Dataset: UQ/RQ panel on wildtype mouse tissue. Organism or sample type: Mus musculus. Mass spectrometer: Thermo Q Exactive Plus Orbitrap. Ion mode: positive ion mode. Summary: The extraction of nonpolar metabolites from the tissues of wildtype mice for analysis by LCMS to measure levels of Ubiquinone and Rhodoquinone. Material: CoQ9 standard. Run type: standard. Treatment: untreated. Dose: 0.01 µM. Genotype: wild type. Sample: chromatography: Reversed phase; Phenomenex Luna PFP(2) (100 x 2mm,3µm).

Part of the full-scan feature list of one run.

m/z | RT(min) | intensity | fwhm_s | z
877.7 | 8.08 | 1.2e4 | 4 | -
638.6 | 8.09 | 2.7e4 | 2 | -
646.8 | 8.09 | 1.6e4 | 3 | -
641.5 | 8.09 | 1.5e4 | 1 | -
714.7 | 8.09 | 1.3e4 | 2 | -
662.7 | 8.09 | 1.2e4 | 1 | -
757.6 | 8.09 | 1.0e4 | 1 | -
773.6 | 8.09 | 1.9e4 | 13 | -
698.8 | 8.09 | 1.2e4 | 2 | -
771.6 | 8.09 | 1.2e4 | 4 | -
656.5 | 8.09 | 9.7e3 | 1 | -
766.8 | 8.09 | 8.5e3 | 2 | -
661.5 | 8.09 | 1.0e4 | 3 | -
822.6 | 8.09 | 8.7e3 | 1 | -
610.6 | 8.10 | 1.8e4 | 1 | -
857.6 | 8.10 | 2.0e4 | 1 | -
641.6 | 8.10 | 1.1e4 | 1 | -
854.6 | 8.10 | 9.6e3 | 54 | -
772.6 | 8.10 | 8.8e3 | 6 | -
668.6 | 8.10 | 3.9e4 | 2 | -
696.6 | 8.10 | 2.7e4 | 1 | -
689.5 | 8.10 | 9.6e3 | 7 | -
703.5 | 8.10 | 8.4e3 | 7 | -
629.5 | 8.10 | 1.8e4 | 8 | -
616.5 | 8.10 | 1.7e4 | 72 | 1
888.7 | 8.10 | 1.4e4 | 1 | -
657.5 | 8.10 | 1.4e4 | 1 | -
930.7 | 8.10 | 1.3e4 | 6 | -
662.7 | 8.10 | 1.2e4 | 1 | -
765.5 | 8.10 | 1.1e4 | 1 | -
601.5 | 8.10 | 1.1e4 | 3 | 1
829.6 | 8.10 | 1.1e4 | 1 | -
618.6 | 8.10 | 1.0e4 | 2 | 1
833.6 | 8.10 | 1.0e4 | 2 | -
684.4 | 8.10 | 8.9e3 | 3 | -
874.8 | 8.10 | 8.8e3 | 2 | -
951.7 | 8.11 | 2.7e4 | 5 | -
638.6 | 8.11 | 2.4e4 | 2 | -
857.6 | 8.11 | 2.2e4 | 1 | -
903.7 | 8.11 | 1.9e4 | 32 | -
